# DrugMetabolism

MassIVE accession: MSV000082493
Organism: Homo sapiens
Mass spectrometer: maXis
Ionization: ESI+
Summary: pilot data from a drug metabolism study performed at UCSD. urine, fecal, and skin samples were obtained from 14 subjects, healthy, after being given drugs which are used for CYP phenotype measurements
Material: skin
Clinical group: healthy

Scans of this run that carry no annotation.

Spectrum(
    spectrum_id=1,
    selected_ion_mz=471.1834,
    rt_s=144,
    mz=[125.057, 181.048, 189.057, 197.092, 203.050, 209.088, 234.096, 239.054, 243.084, 251.129, 252.117, 252.809, 259.081, 261.107, 277.109, 283.110, 283.151, 285.106, 303.120, 309.082, 326.368, 334.092, 335.082, 349.130, 351.022, 440.163, 469.169, 471.183],
    relInt=[49, 71, 32, 41, 45, 67, 38, 30, 82, 101, 35, 35, 44, 55, 30, 62, 56, 31, 30, 32, 33, 32, 37, 32, 30, 70, 31, 999]
)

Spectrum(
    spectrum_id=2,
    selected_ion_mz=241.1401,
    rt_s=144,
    mz=[95.042, 99.040, 125.057, 125.091, 126.053, 151.074, 153.084, 155.071, 155.101, 157.010, 161.134, 163.028, 165.083, 167.104, 168.051, 181.061, 181.088, 204.102, 205.048, 207.138, 215.910, 221.989, 223.085, 223.129, 224.135, 225.102, 225.155, 241.140],
    relInt=[31, 41, 26, 33, 67, 29, 52, 46, 37, 31, 49, 36, 33, 24, 27, 37, 33, 28, 35, 26, 28, 44, 26, 32, 36, 28, 33, 999]
)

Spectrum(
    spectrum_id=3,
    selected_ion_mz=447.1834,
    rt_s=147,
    mz=[85.021, 147.040, 151.041, 163.072, 206.132, 211.027, 222.021, 239.057, 239.137, 252.108, 265.071, 265.129, 266.152, 269.091, 271.043, 279.119, 284.169, 285.135, 303.143, 304.082, 311.061, 347.144, 359.137, 377.025, 415.155, 444.334, 445.147, 447.184],
    relInt=[49, 60, 62, 67, 69, 62, 54, 49, 49, 47, 54, 54, 51, 47, 54, 96, 71, 65, 67, 65, 58, 69, 47, 58, 58, 47, 67, 999]
)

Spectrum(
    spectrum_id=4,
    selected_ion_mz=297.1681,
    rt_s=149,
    mz=[111.078, 125.094, 145.057, 145.099, 151.107, 181.090, 193.131, 194.134, 203.076, 204.053, 209.116, 221.086, 229.074, 232.030, 237.114, 237.973, 254.081, 261.135, 263.023, 266.058, 273.039, 276.030, 279.150, 283.160, 295.116, 295.149, 295.188, 297.166],
    relInt=[55, 35, 41, 44, 36, 38, 51, 48, 41, 73, 79, 38, 36, 38, 41, 36, 36, 39, 38, 47, 54, 41, 51, 41, 47, 63, 57, 999]
)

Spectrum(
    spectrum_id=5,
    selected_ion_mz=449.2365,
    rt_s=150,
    mz=[155.105, 163.076, 167.074, 174.125, 177.112, 209.080, 233.079, 241.102, 247.090, 251.128, 257.117, 263.095, 264.130, 269.094, 269.165, 275.045, 279.080, 289.088, 299.128, 306.929, 327.025, 328.146, 375.103, 391.199, 391.271, 413.193, 447.198, 449.236],
    relInt=[18, 28, 25, 20, 18, 21, 45, 24, 30, 30, 21, 30, 23, 25, 20, 29, 25, 23, 18, 18, 21, 18, 25, 149, 18, 18, 23, 999]
)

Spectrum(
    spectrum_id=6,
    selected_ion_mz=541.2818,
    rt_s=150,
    mz=[163.069, 193.089, 203.064, 207.112, 225.094, 249.113, 267.166, 281.134, 283.151, 284.152, 293.042, 295.149, 297.162, 304.126, 313.173, 314.175, 325.105, 337.100, 338.115, 339.111, 358.998, 405.134, 410.200, 523.274, 525.276, 539.183, 539.294, 541.283],
    relInt=[94, 59, 59, 47, 62, 148, 65, 220, 538, 51, 65, 126, 50, 51, 67, 61, 64, 129, 50, 56, 58, 50, 59, 228, 58, 245, 72, 999]
)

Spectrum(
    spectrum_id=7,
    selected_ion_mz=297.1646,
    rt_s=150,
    mz=[99.039, 99.073, 127.071, 141.088, 153.089, 155.065, 161.051, 166.061, 167.144, 183.901, 193.171, 221.077, 226.072, 230.019, 230.050, 234.991, 236.088, 239.100, 244.142, 252.116, 256.108, 261.188, 264.078, 272.096, 273.904, 281.112, 295.151, 297.168],
    relInt=[64, 58, 80, 74, 74, 67, 64, 80, 74, 67, 74, 61, 74, 80, 77, 110, 64, 70, 67, 86, 74, 74, 80, 70, 120, 77, 169, 999]
)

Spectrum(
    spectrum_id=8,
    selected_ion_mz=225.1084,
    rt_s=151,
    mz=[84.951, 99.041, 99.075, 105.028, 107.080, 111.076, 121.097, 127.072, 129.992, 139.072, 143.087, 149.095, 153.087, 157.026, 159.965, 164.048, 165.121, 169.016, 180.135, 188.073, 189.089, 206.087, 207.096, 207.135, 208.099, 209.156, 214.868, 225.106],
    relInt=[29, 42, 44, 79, 26, 44, 45, 47, 34, 45, 66, 44, 40, 35, 66, 37, 40, 34, 37, 55, 60, 40, 58, 69, 31, 48, 45, 999]
)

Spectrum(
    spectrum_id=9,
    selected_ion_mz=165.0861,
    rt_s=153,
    mz=[95.045, 107.043, 121.029, 123.077, 124.983, 125.070, 133.060, 135.079, 142.997, 145.016, 149.008, 151.061, 160.980, 161.018, 165.087],
    relInt=[54, 54, 66, 158, 78, 101, 122, 75, 69, 81, 54, 83, 48, 66, 999]
)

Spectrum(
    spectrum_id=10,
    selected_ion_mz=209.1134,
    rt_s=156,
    mz=[83.045, 85.060, 93.014, 95.081, 99.041, 99.077, 105.028, 110.100, 121.076, 123.075, 126.039, 133.101, 136.050, 139.986, 149.060, 151.041, 153.092, 160.056, 163.065, 163.143, 165.069, 181.047, 188.083, 190.064, 191.147, 203.015, 207.136, 209.114],
    relInt=[33, 23, 36, 30, 50, 44, 67, 21, 32, 31, 27, 53, 22, 23, 173, 30, 21, 24, 23, 20, 30, 37, 23, 26, 29, 24, 35, 999]
)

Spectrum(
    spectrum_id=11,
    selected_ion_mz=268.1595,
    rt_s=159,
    mz=[100.045, 101.059, 109.065, 121.056, 123.079, 127.070, 128.055, 141.086, 144.054, 149.091, 157.036, 169.076, 173.092, 187.072, 189.093, 191.102, 205.087, 205.159, 206.026, 219.098, 221.115, 231.136, 249.111, 249.190, 250.116, 253.010, 266.140, 268.162],
    relInt=[67, 56, 60, 56, 76, 60, 92, 163, 74, 76, 60, 62, 78, 116, 94, 65, 80, 83, 60, 65, 83, 76, 999, 60, 130, 58, 110, 718]
)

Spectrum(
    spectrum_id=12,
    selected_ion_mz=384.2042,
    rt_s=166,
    mz=[93.027, 109.025, 131.039, 144.076, 171.063, 177.083, 177.112, 181.049, 188.101, 221.106, 223.131, 269.099, 273.067, 280.010, 307.150, 309.163, 321.207, 334.080, 349.244, 352.417, 353.044, 357.052, 366.211, 373.214, 381.194, 382.191, 382.225, 384.204],
    relInt=[25, 20, 21, 61, 28, 20, 28, 21, 20, 20, 34, 21, 25, 22, 44, 28, 20, 21, 23, 23, 21, 21, 26, 25, 30, 89, 67, 999]
)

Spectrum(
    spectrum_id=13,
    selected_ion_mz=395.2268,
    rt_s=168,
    mz=[80.945, 89.054, 131.077, 133.083, 135.075, 144.072, 144.948, 155.102, 166.086, 177.108, 188.104, 194.087, 209.109, 210.116, 211.092, 221.140, 222.102, 232.128, 237.108, 245.069, 254.144, 259.111, 263.079, 316.126, 359.270, 377.246, 385.135, 393.189],
    relInt=[101, 409, 158, 516, 101, 584, 101, 111, 879, 473, 409, 124, 124, 335, 999, 174, 101, 124, 114, 168, 117, 111, 345, 147, 107, 131, 117, 838]
)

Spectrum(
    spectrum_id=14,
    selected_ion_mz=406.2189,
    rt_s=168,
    mz=[113.065, 131.102, 147.071, 147.116, 167.068, 174.072, 181.089, 187.071, 188.100, 189.042, 211.094, 216.032, 221.079, 227.063, 233.076, 235.090, 257.044, 262.041, 263.087, 272.151, 273.153, 347.144, 387.140, 391.210, 403.214, 403.711, 404.202, 406.217],
    relInt=[14, 15, 16, 15, 21, 18, 15, 13, 20, 13, 43, 13, 24, 20, 23, 16, 15, 17, 17, 396, 102, 15, 27, 16, 13, 84, 120, 999]
)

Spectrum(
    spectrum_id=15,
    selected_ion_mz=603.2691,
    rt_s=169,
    mz=[227.059, 245.069, 263.081, 415.164, 416.169, 417.166, 433.173],
    relInt=[61, 151, 115, 999, 215, 36, 56]
)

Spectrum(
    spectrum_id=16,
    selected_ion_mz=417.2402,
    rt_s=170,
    mz=[89.055, 133.082, 137.055, 144.075, 155.103, 163.036, 166.090, 177.109, 188.102, 199.125, 210.117, 218.103, 221.134, 227.057, 232.129, 233.080, 235.131, 239.148, 246.080, 263.081, 264.088, 283.176, 284.699, 319.098, 373.156, 401.169, 415.101, 415.164],
    relInt=[999, 699, 101, 293, 92, 77, 753, 99, 318, 84, 279, 72, 304, 128, 178, 164, 79, 115, 106, 413, 75, 88, 77, 88, 137, 221, 291, 620]
)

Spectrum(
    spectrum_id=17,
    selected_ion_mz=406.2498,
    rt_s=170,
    mz=[88.041, 89.055, 90.058, 102.060, 124.076, 131.865, 133.082, 155.096, 155.115, 165.071, 177.110, 211.096, 221.138, 228.079, 243.154, 250.075, 258.079, 272.152, 299.185, 311.171, 313.145, 318.119, 322.111, 351.242, 352.218, 362.717, 391.205, 399.164],
    relInt=[53, 823, 59, 196, 160, 77, 999, 139, 63, 109, 374, 91, 57, 61, 168, 57, 123, 291, 75, 57, 99, 67, 61, 55, 55, 59, 77, 63]
)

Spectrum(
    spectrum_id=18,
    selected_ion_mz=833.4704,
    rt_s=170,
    mz=[167.067, 181.050, 211.094, 220.152, 293.176, 313.077, 379.129, 395.262, 396.248, 429.151, 433.093, 496.145, 499.188, 510.100, 545.234, 576.375, 592.844, 613.453, 644.014, 663.153, 717.068, 734.852, 773.435, 784.787, 786.461, 820.149, 831.229, 833.470],
    relInt=[18, 24, 42, 22, 23, 21, 24, 19, 22, 18, 20, 23, 27, 20, 18, 18, 18, 18, 19, 19, 24, 26, 28, 19, 31, 22, 106, 999]
)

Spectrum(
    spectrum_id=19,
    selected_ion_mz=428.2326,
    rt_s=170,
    mz=[89.055, 107.076, 137.057, 143.104, 166.085, 183.097, 195.099, 207.129, 209.080, 225.028, 225.117, 235.142, 241.061, 255.165, 261.042, 262.048, 279.050, 279.124, 281.111, 282.112, 355.164, 372.190, 389.205, 412.151, 425.221, 425.719, 426.220, 428.231],
    relInt=[33, 14, 12, 15, 13, 19, 15, 14, 15, 12, 17, 18, 13, 16, 19, 15, 16, 15, 15, 12, 16, 14, 12, 15, 22, 56, 48, 999]
)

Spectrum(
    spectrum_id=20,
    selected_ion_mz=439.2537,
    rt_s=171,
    mz=[89.054, 117.087, 123.052, 127.074, 133.082, 144.073, 166.089, 175.095, 177.107, 188.100, 200.128, 208.104, 210.117, 221.137, 227.057, 232.128, 232.159, 254.140, 258.032, 276.157, 279.081, 283.174, 285.062, 289.084, 295.109, 304.136, 422.234, 437.249],
    relInt=[999, 73, 55, 73, 745, 486, 467, 97, 228, 414, 61, 56, 605, 232, 68, 247, 60, 184, 60, 97, 63, 89, 99, 61, 56, 65, 70, 539]
)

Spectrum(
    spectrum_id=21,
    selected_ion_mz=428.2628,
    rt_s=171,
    mz=[80.048, 87.039, 89.055, 90.061, 97.058, 111.066, 121.098, 124.078, 133.082, 146.090, 154.026, 155.095, 177.109, 178.110, 181.046, 183.059, 195.067, 199.126, 221.136, 224.157, 265.144, 383.167, 407.069, 425.181, 425.722, 426.181, 426.232, 426.256],
    relInt=[187, 132, 888, 180, 125, 108, 128, 700, 999, 118, 108, 500, 597, 108, 205, 111, 135, 222, 347, 111, 114, 121, 118, 111, 173, 111, 187, 291]
)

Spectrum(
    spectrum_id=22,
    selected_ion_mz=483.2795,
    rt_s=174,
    mz=[87.039, 89.055, 133.083, 134.087, 144.075, 155.095, 166.089, 177.111, 188.099, 199.127, 210.118, 219.119, 221.137, 225.145, 232.129, 243.146, 254.139, 265.153, 276.154, 283.153, 309.116, 353.226, 391.202, 463.255, 480.237, 480.742, 480.805, 481.266],
    relInt=[95, 839, 982, 104, 656, 165, 999, 441, 783, 72, 474, 98, 344, 80, 297, 109, 193, 99, 81, 132, 70, 83, 80, 70, 90, 86, 73, 196]
)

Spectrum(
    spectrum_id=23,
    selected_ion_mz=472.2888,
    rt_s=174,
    mz=[80.050, 87.038, 89.053, 90.058, 102.061, 107.064, 124.075, 133.084, 139.042, 146.091, 155.098, 177.111, 178.115, 189.088, 199.125, 200.137, 221.140, 233.076, 250.116, 261.112, 265.142, 266.150, 297.147, 372.122, 387.164, 414.121, 469.212, 469.245],
    relInt=[72, 154, 363, 75, 76, 62, 192, 999, 48, 150, 298, 661, 64, 52, 178, 48, 341, 72, 50, 62, 99, 48, 109, 79, 64, 51, 71, 103]
)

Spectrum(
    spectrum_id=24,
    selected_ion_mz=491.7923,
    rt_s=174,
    mz=[89.052, 131.060, 133.083, 149.056, 175.093, 177.109, 221.135, 232.124, 237.111, 249.113, 254.142, 263.126, 265.141, 276.151, 283.152, 287.159, 291.121, 296.161, 315.121, 375.120, 408.123, 417.076, 473.287, 483.274, 489.147, 489.247, 489.322, 490.246],
    relInt=[370, 188, 999, 200, 200, 658, 270, 206, 229, 206, 453, 335, 505, 382, 699, 253, 217, 211, 282, 229, 229, 200, 259, 235, 229, 194, 229, 223]
)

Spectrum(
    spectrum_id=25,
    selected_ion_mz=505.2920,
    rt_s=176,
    mz=[89.056, 122.061, 131.069, 133.085, 144.073, 166.093, 175.095, 177.110, 188.103, 210.115, 215.021, 221.136, 232.133, 253.140, 267.054, 285.065, 293.183, 295.050, 295.192, 296.055, 299.141, 313.061, 316.034, 317.064, 459.138, 502.767, 503.183, 503.234],
    relInt=[693, 145, 120, 580, 344, 212, 105, 356, 463, 271, 169, 257, 152, 137, 269, 376, 117, 919, 155, 306, 135, 999, 115, 155, 316, 207, 107, 120]
)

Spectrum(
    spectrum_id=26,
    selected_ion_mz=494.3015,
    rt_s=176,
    mz=[89.055, 90.058, 123.041, 124.079, 133.083, 146.088, 155.096, 177.111, 199.123, 233.074, 234.075, 243.151, 267.052, 283.027, 283.080, 283.147, 285.019, 285.064, 301.096, 303.030, 305.028, 311.077, 319.101, 321.039, 430.212, 459.128, 460.136, 491.265],
    relInt=[913, 157, 183, 337, 961, 248, 429, 777, 254, 417, 177, 186, 390, 281, 284, 402, 367, 822, 999, 887, 269, 142, 142, 160, 136, 381, 242, 239]
)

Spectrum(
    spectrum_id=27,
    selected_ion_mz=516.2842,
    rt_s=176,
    mz=[89.053, 99.041, 124.077, 133.083, 144.074, 149.056, 151.109, 155.097, 177.112, 191.142, 199.124, 209.151, 210.113, 210.161, 211.093, 211.163, 232.126, 233.078, 285.059, 307.118, 307.150, 308.151, 309.158, 505.289, 513.274, 513.771, 514.300, 516.284],
    relInt=[64, 31, 47, 130, 38, 43, 30, 43, 101, 39, 37, 133, 34, 28, 30, 94, 29, 49, 32, 43, 71, 34, 29, 66, 115, 84, 36, 999]
)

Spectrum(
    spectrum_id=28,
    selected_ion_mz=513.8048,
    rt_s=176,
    mz=[80.047, 89.055, 102.062, 124.075, 133.084, 149.058, 166.087, 177.109, 191.139, 192.151, 209.151, 210.162, 211.096, 221.145, 232.129, 233.077, 265.021, 283.025, 284.029, 300.993, 301.056, 301.994, 302.992, 303.114, 305.131, 306.134, 470.100, 512.251],
    relInt=[166, 734, 112, 116, 495, 283, 265, 234, 175, 107, 570, 129, 230, 145, 204, 705, 110, 865, 129, 999, 142, 208, 204, 131, 355, 134, 276, 280]
)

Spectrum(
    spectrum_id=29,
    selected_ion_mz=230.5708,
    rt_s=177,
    mz=[77.034, 105.029, 106.033, 145.016, 149.057, 150.061, 160.990, 163.025, 179.000, 180.000, 181.037, 197.010, 198.013, 207.051, 208.054, 215.023, 216.023, 225.063],
    relInt=[21, 999, 99, 69, 281, 138, 106, 234, 186, 22, 126, 357, 38, 233, 36, 403, 30, 147]
)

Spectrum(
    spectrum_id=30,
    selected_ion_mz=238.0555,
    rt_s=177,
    mz=[81.029, 105.029, 106.032, 123.072, 135.112, 142.118, 149.056, 150.063, 151.067, 151.107, 180.987, 182.975, 194.928, 194.975, 195.944, 196.133, 200.982, 201.978, 202.994, 211.100, 211.977, 212.986, 214.007, 219.141, 220.987, 221.111, 229.099, 231.002],
    relInt=[50, 999, 48, 45, 31, 28, 727, 83, 46, 37, 27, 99, 31, 76, 27, 26, 127, 32, 27, 29, 29, 145, 28, 29, 35, 35, 45, 46]
)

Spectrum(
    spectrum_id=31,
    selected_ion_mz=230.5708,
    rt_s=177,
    mz=[105.029, 106.033, 145.012, 149.055, 149.079, 150.058, 160.990, 163.024, 178.999, 180.001, 181.037, 197.010, 202.011, 207.053, 209.052, 212.106, 215.022, 225.063],
    relInt=[999, 78, 53, 234, 21, 127, 218, 194, 258, 23, 58, 316, 25, 104, 22, 38, 396, 199]
)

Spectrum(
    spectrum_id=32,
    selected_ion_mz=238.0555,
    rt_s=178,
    mz=[81.028, 105.031, 106.033, 107.084, 109.060, 121.099, 125.053, 149.055, 150.061, 151.107, 161.130, 163.024, 163.074, 182.972, 194.969, 197.005, 207.073, 211.094, 212.978, 215.087, 216.952, 221.082, 221.114, 222.117, 228.870, 230.104, 230.992, 234.977],
    relInt=[80, 925, 141, 175, 108, 111, 80, 999, 105, 92, 80, 77, 215, 92, 181, 120, 92, 132, 310, 120, 126, 89, 489, 80, 83, 197, 172, 105]
)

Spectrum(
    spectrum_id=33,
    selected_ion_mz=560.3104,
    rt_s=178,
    mz=[89.055, 102.064, 102.077, 124.080, 133.084, 144.075, 155.097, 177.115, 199.125, 219.059, 221.139, 232.127, 243.153, 251.155, 275.138, 297.155, 298.168, 337.103, 347.018, 349.167, 351.179, 352.189, 352.221, 365.033, 549.824, 557.296, 557.803, 560.310],
    relInt=[62, 18, 14, 28, 42, 80, 23, 32, 14, 16, 26, 18, 20, 20, 17, 13, 15, 29, 28, 41, 31, 16, 17, 18, 27, 48, 43, 999]
)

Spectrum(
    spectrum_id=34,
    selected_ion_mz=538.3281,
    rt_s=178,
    mz=[89.055, 119.072, 131.065, 133.058, 133.081, 134.084, 135.095, 155.094, 168.105, 175.104, 177.110, 186.116, 221.134, 230.061, 232.073, 265.163, 267.058, 307.146, 309.137, 313.129, 330.106, 331.159, 333.169, 364.177, 403.104, 527.301, 535.298, 536.290],
    relInt=[377, 100, 180, 151, 639, 106, 111, 248, 128, 108, 999, 103, 382, 263, 108, 251, 117, 103, 143, 140, 166, 108, 143, 137, 103, 120, 148, 226]
)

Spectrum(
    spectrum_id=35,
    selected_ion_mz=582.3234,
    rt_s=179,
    mz=[89.054, 133.083, 144.072, 166.088, 177.110, 188.100, 210.120, 233.075, 239.051, 265.138, 267.158, 283.025, 311.152, 337.103, 338.116, 351.178, 351.216, 362.100, 365.132, 421.147, 549.314, 571.819, 579.312, 579.357, 579.821, 579.845, 580.346, 582.322],
    relInt=[18, 30, 25, 29, 24, 17, 19, 13, 13, 21, 20, 14, 13, 20, 15, 22, 31, 18, 19, 19, 13, 14, 85, 19, 31, 37, 40, 999]
)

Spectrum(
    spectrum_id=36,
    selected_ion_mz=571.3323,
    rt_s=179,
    mz=[89.055, 133.084, 144.074, 155.100, 166.088, 177.111, 184.078, 188.098, 188.123, 199.125, 210.116, 221.139, 232.127, 233.078, 233.132, 243.146, 254.146, 285.075, 309.067, 327.070, 351.172, 365.136, 365.194, 366.139, 417.097, 567.300, 568.298, 569.299],
    relInt=[868, 985, 161, 138, 690, 454, 188, 427, 232, 158, 784, 256, 353, 215, 135, 195, 430, 135, 252, 145, 232, 999, 172, 178, 138, 168, 222, 172]
)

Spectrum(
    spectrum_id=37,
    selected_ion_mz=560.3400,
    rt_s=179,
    mz=[80.054, 89.056, 133.083, 146.092, 155.096, 168.104, 177.111, 199.125, 209.115, 219.138, 221.138, 251.160, 265.134, 265.165, 283.180, 294.162, 336.194, 337.104, 338.095, 347.150, 351.177, 351.215, 352.172, 353.171, 371.222, 373.163, 409.199, 557.247],
    relInt=[123, 411, 999, 272, 351, 123, 961, 365, 133, 103, 275, 210, 101, 169, 147, 101, 123, 738, 133, 106, 673, 226, 114, 112, 101, 139, 117, 106]
)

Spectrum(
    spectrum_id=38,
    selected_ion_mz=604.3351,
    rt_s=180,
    mz=[89.055, 133.081, 144.072, 166.088, 177.107, 194.832, 197.084, 210.112, 215.156, 232.131, 265.164, 287.052, 335.182, 337.103, 351.174, 364.335, 365.142, 391.201, 393.188, 449.209, 593.348, 593.825, 594.350, 601.327, 601.839, 602.363, 602.790, 604.336],
    relInt=[39, 23, 31, 24, 15, 10, 11, 9, 12, 10, 10, 9, 13, 40, 16, 9, 17, 9, 13, 9, 32, 13, 12, 84, 52, 38, 12, 999]
)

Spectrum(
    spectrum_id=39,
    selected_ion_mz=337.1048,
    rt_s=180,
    mz=[147.118, 151.082, 155.102, 158.075, 160.991, 178.068, 181.049, 193.141, 196.075, 196.096, 221.080, 295.052, 317.160, 317.206, 335.125, 335.184, 337.105],
    relInt=[12, 12, 16, 13, 14, 16, 16, 11, 17, 11, 12, 25, 12, 11, 17, 522, 999]
)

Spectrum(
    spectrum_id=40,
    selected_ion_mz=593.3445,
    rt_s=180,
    mz=[89.057, 117.087, 133.083, 134.088, 144.076, 155.098, 156.102, 166.089, 177.110, 188.101, 210.115, 221.137, 222.139, 232.128, 254.139, 267.164, 279.157, 283.148, 323.146, 325.131, 337.099, 338.109, 365.132, 367.205, 381.187, 589.811, 590.312, 593.346],
    relInt=[561, 184, 999, 145, 590, 155, 164, 528, 799, 860, 274, 235, 148, 677, 487, 155, 197, 145, 203, 180, 383, 158, 158, 177, 184, 168, 232, 764]
)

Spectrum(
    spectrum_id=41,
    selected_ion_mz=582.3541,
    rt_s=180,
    mz=[89.055, 90.058, 111.065, 133.082, 134.084, 146.092, 155.098, 175.109, 177.111, 178.111, 188.097, 199.127, 212.100, 219.122, 221.136, 261.140, 265.165, 267.156, 283.179, 337.102, 338.106, 349.212, 571.330, 579.317, 579.362, 579.811, 579.844, 580.319],
    relInt=[628, 93, 76, 952, 142, 220, 226, 76, 999, 74, 83, 271, 72, 89, 370, 83, 191, 263, 112, 302, 99, 119, 74, 118, 93, 178, 121, 93]
)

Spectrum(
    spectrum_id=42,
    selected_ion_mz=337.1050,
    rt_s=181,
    mz=[123.112, 131.007, 135.081, 158.975, 178.060, 198.067, 211.100, 224.086, 230.069, 259.118, 265.119, 272.147, 281.170, 284.172, 285.063, 321.177, 334.133, 334.728, 335.080, 335.104, 335.184, 337.105],
    relInt=[5, 5, 6, 7, 6, 6, 7, 6, 10, 6, 7, 7, 7, 6, 8, 8, 7, 7, 7, 8, 268, 999]
)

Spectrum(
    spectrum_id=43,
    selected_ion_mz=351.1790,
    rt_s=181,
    mz=[123.074, 127.074, 161.092, 201.044, 217.151, 221.117, 229.942, 235.093, 241.071, 252.080, 263.119, 267.142, 271.093, 285.068, 286.064, 288.154, 289.144, 290.082, 293.141, 294.141, 295.153, 297.679, 307.169, 333.206, 335.232, 349.118, 349.165, 351.179],
    relInt=[45, 34, 42, 35, 53, 51, 32, 468, 39, 33, 33, 47, 32, 32, 50, 32, 34, 33, 187, 57, 43, 47, 34, 54, 63, 33, 176, 999]
)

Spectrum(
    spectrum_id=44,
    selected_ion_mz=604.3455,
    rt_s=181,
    mz=[87.039, 89.055, 133.085, 143.088, 155.097, 177.109, 185.104, 186.122, 199.130, 221.137, 243.151, 254.155, 265.163, 277.106, 283.102, 290.148, 335.184, 337.103, 349.189, 365.138, 391.198, 452.228, 503.309, 593.346, 593.829, 601.329, 601.843, 602.366],
    relInt=[181, 999, 757, 66, 271, 699, 84, 72, 155, 413, 176, 74, 239, 138, 101, 83, 169, 120, 95, 181, 79, 90, 75, 84, 74, 223, 113, 110]
)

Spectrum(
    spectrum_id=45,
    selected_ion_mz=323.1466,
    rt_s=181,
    mz=[141.091, 151.075, 161.131, 163.117, 179.061, 179.101, 179.129, 185.077, 185.136, 199.062, 203.808, 207.140, 222.087, 223.090, 223.137, 231.116, 265.101, 278.184, 279.156, 281.078, 289.065, 289.103, 303.158, 305.023, 306.199, 321.127, 321.166, 323.148],
    relInt=[85, 43, 43, 53, 47, 47, 53, 42, 45, 37, 45, 39, 39, 66, 47, 40, 43, 42, 37, 55, 45, 47, 75, 47, 69, 136, 133, 999]
)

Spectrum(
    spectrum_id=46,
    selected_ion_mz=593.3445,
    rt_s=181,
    mz=[131.055, 133.085, 144.072, 177.113, 183.086, 188.104, 210.114, 232.132, 254.138, 277.104, 278.106, 278.126, 280.151, 281.156, 283.161, 297.157, 307.169, 309.197, 323.148, 335.187, 337.107, 351.179, 351.215, 365.130, 365.157, 365.203, 381.188, 590.317],
    relInt=[104, 286, 131, 134, 143, 227, 200, 197, 149, 999, 173, 185, 164, 143, 146, 128, 131, 128, 104, 152, 197, 409, 158, 331, 233, 128, 128, 131]
)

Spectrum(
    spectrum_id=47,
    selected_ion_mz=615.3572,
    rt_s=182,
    mz=[89.055, 90.060, 133.083, 144.076, 163.041, 166.084, 167.061, 177.110, 203.102, 210.115, 254.140, 263.097, 277.100, 283.169, 286.167, 309.964, 337.106, 351.212, 365.201, 387.142, 397.224, 488.598, 506.919, 611.825, 612.322, 612.375, 613.219, 613.366],
    relInt=[704, 275, 999, 405, 275, 280, 210, 440, 210, 300, 519, 185, 719, 280, 180, 180, 669, 235, 185, 230, 195, 190, 180, 210, 260, 280, 290, 465]
)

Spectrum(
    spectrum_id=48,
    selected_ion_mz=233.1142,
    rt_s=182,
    mz=[105.033, 107.076, 109.030, 147.076, 148.082, 153.028, 161.056, 175.094, 175.112, 176.072, 181.073, 197.074, 201.042, 211.009, 211.938, 225.094, 233.113],
    relInt=[51, 81, 129, 411, 120, 99, 93, 72, 48, 69, 75, 60, 78, 75, 54, 120, 999]
)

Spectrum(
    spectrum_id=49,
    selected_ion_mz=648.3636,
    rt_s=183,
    mz=[89.055, 93.064, 111.068, 133.084, 155.095, 177.111, 188.099, 216.137, 221.138, 243.150, 254.144, 264.170, 277.098, 305.132, 334.100, 335.190, 337.106, 337.201, 338.108, 351.187, 386.174, 405.178, 407.206, 637.370, 645.344, 645.885, 646.377, 648.363],
    relInt=[141, 41, 30, 183, 63, 183, 43, 35, 41, 63, 32, 40, 66, 53, 39, 35, 791, 35, 169, 31, 30, 37, 45, 72, 71, 102, 82, 999]
)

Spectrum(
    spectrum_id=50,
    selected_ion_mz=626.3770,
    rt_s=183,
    mz=[89.052, 133.083, 177.110, 179.071, 221.136, 292.924, 309.156, 325.129, 365.133, 456.991, 477.991, 479.001, 539.976, 540.006, 541.008, 542.019, 622.028, 623.031, 623.365, 624.033],
    relInt=[24, 80, 68, 21, 24, 20, 23, 29, 24, 22, 24, 22, 24, 26, 85, 21, 64, 999, 35, 356]
)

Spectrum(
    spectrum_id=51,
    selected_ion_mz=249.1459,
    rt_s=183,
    mz=[99.035, 129.048, 143.008, 169.048, 169.067, 191.066, 191.109, 205.992, 207.136, 215.137, 225.044, 232.129, 241.141, 249.146],
    relInt=[41, 339, 55, 41, 59, 57, 82, 43, 35, 43, 51, 45, 55, 999]
)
